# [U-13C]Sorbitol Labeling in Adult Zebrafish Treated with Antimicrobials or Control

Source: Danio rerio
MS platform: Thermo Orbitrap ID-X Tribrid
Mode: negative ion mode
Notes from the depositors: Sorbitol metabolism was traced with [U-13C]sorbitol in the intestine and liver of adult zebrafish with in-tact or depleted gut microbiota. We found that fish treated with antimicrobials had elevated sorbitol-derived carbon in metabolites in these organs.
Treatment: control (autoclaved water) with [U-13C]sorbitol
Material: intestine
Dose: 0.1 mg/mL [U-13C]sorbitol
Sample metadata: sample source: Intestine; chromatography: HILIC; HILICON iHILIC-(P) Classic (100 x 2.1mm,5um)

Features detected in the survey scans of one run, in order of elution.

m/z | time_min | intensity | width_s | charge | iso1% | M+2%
118.993 | 2.70 | 6.2e3 | 5 | - | - | -
242.012 | 2.70 | 5.1e3 | 7 | - | - | -
141.020 | 2.72 | 1.0e4 | 11 | - | - | -
156.998 | 2.72 | 4.3e3 | 61 | - | - | -
103.041 | 2.73 | 3.7e3 | 5 | - | - | -
311.070 | 2.74 | 3.8e3 | 7 | - | - | -
136.863 | 2.74 | 3.5e3 | 10 | - | - | -
99.009 | 2.75 | 1.7e4 | 6 | - | - | -
71.014 | 2.76 | 3.5e4 | 7 | - | - | -
134.866 | 2.77 | 6.2e3 | 15 | - | - | -
190.054 | 2.78 | 1.1e4 | 7 | - | - | -
263.013 | 2.78 | 6.8e3 | 8 | 1 | 12 | -
246.008 | 2.79 | 5.3e4 | 6 | 1 | 7 | 3
173.010 | 2.79 | 3.7e3 | 10 | - | - | -
99.009 | 2.80 | 3.0e4 | 4 | - | - | -
73.029 | 2.80 | 2.7e4 | 10 | - | - | -
186.113 | 2.80 | 1.9e4 | 7 | 1 | 10 | -
114.936 | 2.80 | 1.5e4 | 5 | - | - | -
230.012 | 2.80 | 3.8e3 | 8 | - | - | -
125.900 | 2.81 | 1.8e4 | 7 | - | - | -
151.043 | 2.81 | 4.8e3 | 4 | - | - | -
131.035 | 2.82 | 8.6e3 | 22 | - | - | -
133.050 | 2.83 | 4.3e3 | 13 | - | - | -
101.024 | 2.84 | 1.7e4 | 8 | - | - | -
134.866 | 2.84 | 4.1e3 | 5 | - | - | -
341.085 | 2.85 | 7.9e3 | 10 | 1 | 25 | -
85.030 | 2.85 | 3.8e3 | 3 | - | - | -
99.009 | 2.86 | 2.9e4 | 8 | - | - | -
162.982 | 2.86 | 2.8e4 | 53 | - | - | -
376.307 | 2.87 | 3.2e4 | 15 | 1 | 18 | -
145.087 | 2.87 | 8.9e3 | 14 | 1 | 7 | -
147.030 | 2.88 | 3.7e3 | 7 | - | - | -
127.001 | 2.88 | 3.7e3 | 19 | - | - | -
89.024 | 2.89 | 6.6e4 | 35 | - | - | -
76.970 | 2.89 | 4.2e3 | 3 | - | - | -
187.024 | 2.90 | 4.1e3 | 9 | - | - | -
78.959 | 2.90 | 3.4e3 | 4 | - | - | -
73.029 | 2.91 | 5.3e4 | 8 | 1 | 1 | -
158.082 | 2.91 | 3.9e3 | 10 | - | - | -
155.005 | 2.91 | 3.4e3 | 27 | - | - | -
143.991 | 2.92 | 6.7e3 | 33 | - | - | -
148.906 | 2.92 | 5.9e3 | 4 | - | - | -
227.997 | 2.92 | 4.8e3 | 8 | 1 | 18 | -
147.030 | 2.92 | 3.6e3 | 2 | - | - | -
159.066 | 2.93 | 1.2e4 | 10 | - | - | -
267.109 | 2.94 | 3.5e4 | 8 | - | - | -
498.326 | 2.94 | 2.6e4 | 11 | 1 | 28 | 6
114.936 | 2.94 | 1.9e4 | 6 | - | - | -
260.096 | 2.94 | 5.7e3 | 8 | - | - | -
155.874 | 2.94 | 4.8e3 | 11 | - | - | -
286.041 | 2.95 | 4.2e3 | 31 | - | - | -
172.958 | 2.95 | 3.9e3 | 59 | - | - | -
280.086 | 2.97 | 7.6e3 | 12 | - | - | -
151.043 | 2.97 | 5.0e3 | 7 | - | - | -
116.934 | 2.98 | 7.3e3 | 21 | - | - | -
116.935 | 2.99 | 5.2e3 | 9 | - | - | -
99.009 | 3.00 | 2.3e4 | 19 | 1 | 2 | -
83.025 | 3.02 | 7.9e4 | 7 | 1 | 1 | -
207.087 | 3.02 | 3.9e3 | 18 | - | - | -
123.902 | 3.05 | 4.7e4 | 21 | - | - | -
105.038 | 3.05 | 7.5e3 | 4 | - | - | -
125.024 | 3.05 | 4.8e3 | 14 | - | - | -
281.060 | 3.06 | 2.6e4 | 7 | 1 | 12 | 4
156.991 | 3.06 | 2.1e4 | 114 | - | - | -
114.936 | 3.06 | 1.5e4 | 3 | - | - | -
338.082 | 3.06 | 3.8e3 | 8 | 1 | 22 | -
71.014 | 3.06 | 3.7e3 | 3 | - | - | -
133.992 | 3.07 | 1.5e4 | 7 | - | - | -
387.112 | 3.07 | 9.0e3 | 10 | 1 | 24 | -
357.080 | 3.07 | 6.3e3 | 8 | 1 | 18 | -
237.091 | 3.09 | 4.1e3 | 8 | - | - | -
237.092 | 3.10 | 3.5e3 | 5 | - | - | -
147.066 | 3.11 | 1.7e4 | 19 | 1 | 7 | -
105.038 | 3.11 | 1.5e4 | 5 | - | - | -
319.058 | 3.11 | 3.6e3 | 10 | - | - | -
201.124 | 3.12 | 4.3e3 | 7 | - | - | -
297.076 | 3.13 | 1.0e5 | 8 | 1 | 5 | 2
177.023 | 3.13 | 9.0e4 | 7 | 1 | 3 | 2
268.101 | 3.13 | 1.3e4 | 10 | 1 | 17 | -
101.025 | 3.13 | 6.1e3 | 5 | - | - | -
147.030 | 3.13 | 4.1e3 | 8 | - | - | -
136.991 | 3.14 | 3.4e3 | 17 | - | - | -
131.071 | 3.16 | 7.1e3 | 16 | - | - | -
151.043 | 3.17 | 5.7e3 | 12 | - | - | -
146.028 | 3.17 | 3.7e3 | 8 | - | - | -
114.936 | 3.18 | 1.8e4 | 10 | - | - | -
94.981 | 3.19 | 6.7e4 | 31 | - | - | -
98.061 | 3.19 | 5.5e3 | 4 | - | - | -
134.866 | 3.19 | 3.8e3 | 19 | - | - | -
213.005 | 3.20 | 3.9e3 | 7 | - | - | -
212.002 | 3.21 | 7.9e4 | 7 | 1 | 3 | 2
137.036 | 3.21 | 1.4e4 | 7 | - | - | -
98.061 | 3.21 | 5.5e3 | 9 | - | - | -
142.051 | 3.22 | 2.2e4 | 11 | 1 | 6 | -
147.030 | 3.22 | 3.8e3 | 10 | - | - | -
87.009 | 3.22 | 3.7e3 | 8 | - | - | -
404.102 | 3.22 | 3.6e3 | 9 | - | - | -
337.041 | 3.25 | 7.0e3 | 8 | 1 | 18 | -
291.035 | 3.25 | 4.9e3 | 5 | - | - | -
127.004 | 3.26 | 1.2e5 | 8 | 1 | 2 | -
